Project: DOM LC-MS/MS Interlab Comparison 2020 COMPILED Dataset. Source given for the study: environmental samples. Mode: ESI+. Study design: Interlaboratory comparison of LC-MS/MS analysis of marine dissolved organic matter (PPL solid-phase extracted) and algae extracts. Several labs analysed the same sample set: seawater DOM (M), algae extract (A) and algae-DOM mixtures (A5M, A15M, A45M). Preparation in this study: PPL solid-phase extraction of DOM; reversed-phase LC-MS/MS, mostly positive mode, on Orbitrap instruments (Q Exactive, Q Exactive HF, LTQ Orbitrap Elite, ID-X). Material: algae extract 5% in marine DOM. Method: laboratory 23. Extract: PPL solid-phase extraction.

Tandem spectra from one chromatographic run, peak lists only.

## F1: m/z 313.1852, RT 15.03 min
**TOP, over 60%** 311.257
**HIGH, 25 to 60%** 176.970, 245.228, 265.218, 297.242, 307.226

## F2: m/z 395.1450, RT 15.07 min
**TOP, over 60%** 195.124, 377.328
**HIGH, 25 to 60%** 393.263, 393.300
**MID, 5 to 25%** 176.970, 177.113, 378.332

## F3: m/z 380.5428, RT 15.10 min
**TOP, over 60%** 363.313
**HIGH, 25 to 60%** 195.124
**MID, 5 to 25%** 177.113, 257.249, 364.316
**LOW, up to 5%** 319.286

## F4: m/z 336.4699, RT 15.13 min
**TOP, over 60%** 151.097
**HIGH, 25 to 60%** 319.286
**MID, 5 to 25%** 152.101, 257.249, 303.234, 320.289

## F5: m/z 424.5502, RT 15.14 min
**TOP, over 60%** 407.339
**HIGH, 25 to 60%** 408.342
**MID, 5 to 25%** 151.097, 177.113, 239.150, 257.249, 301.275, 422.298

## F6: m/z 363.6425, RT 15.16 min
**TOP, over 60%** 239.150
**HIGH, 25 to 60%** 257.249
**MID, 5 to 25%** 176.970, 177.113, 195.124, 319.286, 333.244

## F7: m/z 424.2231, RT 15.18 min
**TOP, over 60%** 407.339
**HIGH, 25 to 60%** 422.298
**MID, 5 to 25%** 177.113, 239.150, 257.249, 301.276, 333.242, 365.268, 401.328, 408.342, 418.319
**LOW, up to 5%** 176.970, 267.233, 298.348, 312.264, 315.255, 323.260, 337.276, 338.240, 353.271, 377.269, 380.339, 387.251

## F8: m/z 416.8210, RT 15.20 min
**TOP, over 60%** 367.286
**HIGH, 25 to 60%** 335.260
**MID, 5 to 25%** 317.249, 321.281, 336.263, 349.276, 351.291, 353.271, 368.290, 369.266, 399.313, 407.339, 415.045
**LOW, up to 5%** 299.239, 309.244, 319.265, 322.284, 323.296, 341.271, 383.318, 387.276, 400.316, 401.292, 415.248, 415.284

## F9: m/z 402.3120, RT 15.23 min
**TOP, over 60%** 339.255, 355.072
**HIGH, 25 to 60%** 321.244, 353.271
**MID, 5 to 25%** 176.970, 319.265, 322.247, 340.258, 351.291, 354.274, 355.066, 400.314

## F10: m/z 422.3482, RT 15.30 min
**TOP, over 60%** 235.207, 267.233
**HIGH, 25 to 60%** 215.129, 217.196, 321.281, 361.310, 373.243
**MID, 5 to 25%** 176.970, 211.149, 236.210, 268.237, 271.192, 355.072, 367.287, 387.250, 407.339

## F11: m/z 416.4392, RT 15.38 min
**TOP, over 60%** 321.281, 367.286
**HIGH, 25 to 60%** 317.249, 335.260, 353.271, 368.290
**MID, 5 to 25%** 176.970, 211.170, 225.186, 231.161, 239.202, 289.254, 291.270, 305.095, 319.265, 322.284, 323.296, 336.263, 349.276, 351.292, 354.274, 357.149, 383.318, 399.313

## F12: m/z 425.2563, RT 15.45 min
**TOP, over 60%** 355.072
**HIGH, 25 to 60%** 356.072, 423.274, 423.310
**MID, 5 to 25%** 213.147, 299.064, 357.069, 361.312, 363.253, 371.103, 379.323, 422.998

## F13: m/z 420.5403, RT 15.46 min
**TOP, over 60%** 171.139
**MID, 5 to 25%** 172.142, 201.113
**LOW, up to 5%** 176.970, 287.223, 309.244

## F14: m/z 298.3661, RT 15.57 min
**TOP, over 60%** 189.113
**HIGH, 25 to 60%** 171.103

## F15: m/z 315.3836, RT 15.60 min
**TOP, over 60%** 301.239
**HIGH, 25 to 60%** 205.196, 223.207
**MID, 5 to 25%** 149.133, 206.200, 215.181, 224.210, 233.191, 251.202, 255.233, 269.213, 283.228, 302.242
**LOW, up to 5%** 151.113, 216.184, 284.232, 313.237, 313.276

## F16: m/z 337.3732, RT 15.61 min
**TOP, over 60%** 205.196, 316.258, 335.257
**HIGH, 25 to 60%** 169.120, 176.970, 223.207, 224.210, 269.213

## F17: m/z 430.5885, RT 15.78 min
**TOP, over 60%** 381.302
**HIGH, 25 to 60%** 349.276, 382.305
**MID, 5 to 25%** 187.134, 201.150, 233.122, 331.265, 333.281, 335.296, 350.279, 355.286, 363.291, 365.307, 367.286, 397.333, 413.329
**LOW, up to 5%** 169.123, 176.970, 366.310, 414.332

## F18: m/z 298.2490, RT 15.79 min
**TOP, over 60%** 247.243, 265.254
**HIGH, 25 to 60%** 149.133, 149.174, 163.149, 177.165, 191.180
**MID, 5 to 25%** 176.970, 248.247, 266.258

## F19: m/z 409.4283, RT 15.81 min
**TOP, over 60%** 407.279, 407.316
**HIGH, 25 to 60%** 176.970, 298.349

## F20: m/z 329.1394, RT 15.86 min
**TOP, over 60%** 265.218, 279.234
**HIGH, 25 to 60%** 229.196, 247.207, 299.260

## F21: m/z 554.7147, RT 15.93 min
**TOP, over 60%** 371.103
**HIGH, 25 to 60%** 372.102
**MID, 5 to 25%** 223.065, 355.072, 372.108, 373.100
**LOW, up to 5%** 356.071

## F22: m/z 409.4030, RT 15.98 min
**TOP, over 60%** 407.279
**HIGH, 25 to 60%** 407.316
**MID, 5 to 25%** 176.970, 305.094, 371.103

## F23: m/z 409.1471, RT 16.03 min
**TOP, over 60%** 355.072, 407.279
**HIGH, 25 to 60%** 357.069, 407.316
**MID, 5 to 25%** 176.970, 355.066, 356.071, 356.076, 407.297

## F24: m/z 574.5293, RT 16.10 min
**TOP, over 60%** 331.286
**HIGH, 25 to 60%** 313.276, 539.291
**MID, 5 to 25%** 269.249, 309.242, 314.279, 329.271, 332.290, 343.269, 540.295
**LOW, up to 5%** 176.970, 283.265, 413.269
